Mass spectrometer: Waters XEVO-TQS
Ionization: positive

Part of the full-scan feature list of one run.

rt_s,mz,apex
155,288.151,4.3e7
155,288.215,4.3e7
155,288.279,4.1e7
155,288.087,4.0e7
155,288.471,3.5e7
157,287.895,3.6e7
157,327.266,3.3e7
158,288.343,4.2e7
158,288.407,4.1e7
160,287.959,4.0e7
160,288.023,3.7e7
163,712.422,3.7e7
170,760.491,3.6e7
170,734.184,3.1e7
176,132.006,4.1e7
179,733.608,5.1e7
179,734.056,4.4e7
179,733.992,4.3e7
179,132.070,4.3e7
179,131.878,3.9e7
179,131.942,3.9e7
180,760.363,4.2e7
185,326.882,3.7e7
185,536.525,3.6e7
186,712.422,3.5e7
187,326.690,3.8e7
188,712.358,4.5e7
190,459.775,3.7e7
192,686.435,4.7e7
192,513.737,4.3e7
193,760.299,4.4e7
194,831.474,4.6e7
196,609.369,6.4e7
198,612.505,4.6e7
198,362.666,4.1e7
199,612.313,6.0e7
199,536.461,4.5e7
199,686.499,4.2e7
200,760.427,4.1e7
201,612.377,5.9e7
201,239.818,3.9e7
202,535.821,7.2e7
202,240.330,5.7e7
202,536.269,5.7e7
202,612.441,5.3e7
202,536.397,5.0e7
203,535.885,6.9e7
203,535.949,6.8e7
203,535.757,6.7e7
203,536.013,6.5e7
203,536.141,6.3e7
203,535.565,5.5e7
203,535.501,5.3e7
203,536.333,5.0e7
203,487.621,4.8e7
204,827.890,1.2e8
204,136.232,1.1e8
204,136.104,1.1e8
204,827.634,1.1e8
204,828.146,1.1e8
204,135.911,1.1e8
204,135.975,1.1e8
204,136.040,1.0e8
204,827.570,1.0e8
204,135.783,1.0e8
204,136.168,1.0e8
204,828.210,1.0e8
204,136.296,1.0e8
204,135.847,9.7e7
204,135.719,9.3e7
204,135.655,9.2e7
204,828.338,8.8e7
204,828.274,8.8e7
204,827.442,8.4e7
204,828.402,8.3e7
204,135.591,7.8e7
204,828.530,6.9e7
204,535.629,6.8e7
204,536.077,6.6e7
204,535.693,6.4e7
204,536.205,5.9e7
206,827.954,1.2e8
206,827.698,1.2e8
206,827.826,1.2e8
206,827.762,1.2e8
206,828.018,1.2e8
206,828.082,1.2e8
206,827.506,1.0e8
206,828.466,7.7e7
206,515.786,5.2e7
207,240.074,6.1e7
207,240.202,6.1e7
207,239.946,5.6e7
207,240.010,5.5e7
207,240.266,5.3e7
207,240.394,5.2e7
207,239.882,4.8e7
210,194.107,1.3e8
210,193.979,1.3e8
212,714.854,1.3e8
